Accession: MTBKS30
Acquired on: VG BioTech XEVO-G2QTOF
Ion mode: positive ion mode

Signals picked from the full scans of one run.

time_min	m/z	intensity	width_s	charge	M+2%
5.70	521.296	5.0e2	1	-	-
5.70	583.217	3.7e2	1	-	-
5.70	549.328	4.7e2	2	-	-
5.70	415.323	2.9e2	1	-	-
5.71	546.308	6.3e2	4	-	-
5.71	433.339	4.8e2	1	-	-
5.71	525.239	3.1e2	1	-	-
5.71	449.234	4.9e2	1	-	-
5.71	1043.467	3.3e2	1	1	-
5.71	312.119	3.0e2	2	-	-
5.71	291.603	4.8e2	1	-	-
5.71	433.344	3.9e2	0	-	-
5.71	521.289	4.0e2	0	-	-
5.71	535.235	3.7e2	3	-	-
5.71	291.608	2.9e2	2	-	-
5.71	467.242	5.4e2	2	-	-
5.71	487.256	3.7e2	2	-	-
5.71	365.141	3.0e2	3	-	-
5.72	317.177	4.1e2	4	-	-
5.72	169.978	4.8e2	4	-	-
5.72	583.226	3.8e2	2	-	-
5.72	291.614	3.0e2	2	-	-
5.72	439.270	2.9e2	2	-	-
5.74	423.290	3.3e2	4	-	-
5.74	451.244	4.7e2	2	-	-
5.75	433.235	3.5e2	2	-	-
5.75	169.976	3.7e2	1	-	-
5.76	451.253	4.7e2	3	-	-
5.77	568.228	4.7e2	4	-	-
5.77	451.244	3.9e2	1	-	-
5.77	590.284	3.7e2	2	-	-
5.77	186.956	3.2e2	1	-	-
5.77	470.262	4.4e2	1	-	-
5.78	433.241	3.0e2	1	1	-
5.78	130.967	3.6e2	4	-	-
5.79	110.020	4.6e2	2	-	-
5.79	128.951	3.3e2	6	-	-
5.80	158.002	2.9e2	0	-	-
5.80	112.018	6.9e2	11	-	-
5.80	169.976	3.2e2	1	-	-
5.80	186.958	3.2e2	2	-	-
5.80	153.126	3.4e2	2	-	-
5.81	169.979	3.0e2	1	-	-
5.81	533.219	4.3e2	1	-	-
5.82	551.238	3.4e2	1	-	-
5.82	1053.472	4.5e2	1	-	-
5.82	570.246	2.9e2	1	-	-
5.83	1073.514	4.4e2	0	-	-
5.83	1035.494	5.5e2	1	-	-
5.83	533.222	5.5e2	1	-	-
5.83	171.101	3.0e2	1	-	-
5.84	1134.471	5.3e2	1	-	-
5.84	532.322	2.9e2	2	-	-
5.84	532.338	3.1e2	2	-	-
5.84	533.201	6.8e2	1	-	-
5.84	570.237	6.3e2	1	-	-
5.84	382.137	5.9e2	1	-	-
5.84	612.286	5.2e2	1	-	-
5.84	1152.425	4.4e2	1	-	-
5.85	551.211	4.0e2	1	-	-
5.85	736.308	2.9e2	1	-	-
5.85	973.518	3.2e2	1	-	-
5.85	735.312	7.4e2	1	-	-
5.85	513.182	4.2e2	1	-	-
5.85	1169.964	3.7e2	1	-	-
5.85	1056.503	3.3e2	1	-	-
5.85	623.207	5.0e2	1	-	-
5.85	955.514	3.4e2	1	-	-
5.85	1097.415	3.0e2	1	1	-
5.85	265.158	6.2e2	1	-	-
5.85	1038.491	3.7e2	2	-	-
5.86	551.219	6.8e2	3	1	-
5.86	1135.454	5.6e2	1	-	-
5.86	955.528	4.5e2	1	-	-
5.86	1092.542	4.4e2	1	-	-
5.86	735.296	7.6e2	1	-	-
5.86	1092.505	6.3e2	1	1	-
5.86	1115.442	4.8e2	1	-	-
5.86	612.298	3.8e2	1	-	-
5.86	1169.952	6.8e2	1	-	-
5.86	937.506	4.9e2	1	1	-
5.86	1097.427	3.5e2	0	-	-
5.86	973.541	6.0e2	2	-	-
5.86	1135.476	5.0e2	2	-	-
5.86	514.314	4.4e2	3	-	-
5.86	605.184	3.3e2	1	-	-
5.86	736.327	3.1e2	1	-	-
5.86	1098.445	3.1e2	2	-	-
5.86	999.472	3.7e2	1	-	-
5.86	1018.493	3.6e2	3	-	-
5.87	1115.416	5.3e2	1	1	-
5.87	1173.505	4.4e2	1	-	-
5.87	1160.468	3.5e2	1	2	-
5.87	1413.118	3.3e2	1	-	-
5.87	630.286	6.2e2	0	1	-
5.87	1136.457	4.8e2	1	-	-
5.87	919.490	3.4e2	2	-	-
5.87	399.143	3.0e2	1	-	-
5.87	124.084	7.6e2	5	-	-
5.87	109.065	3.5e2	2	-	-
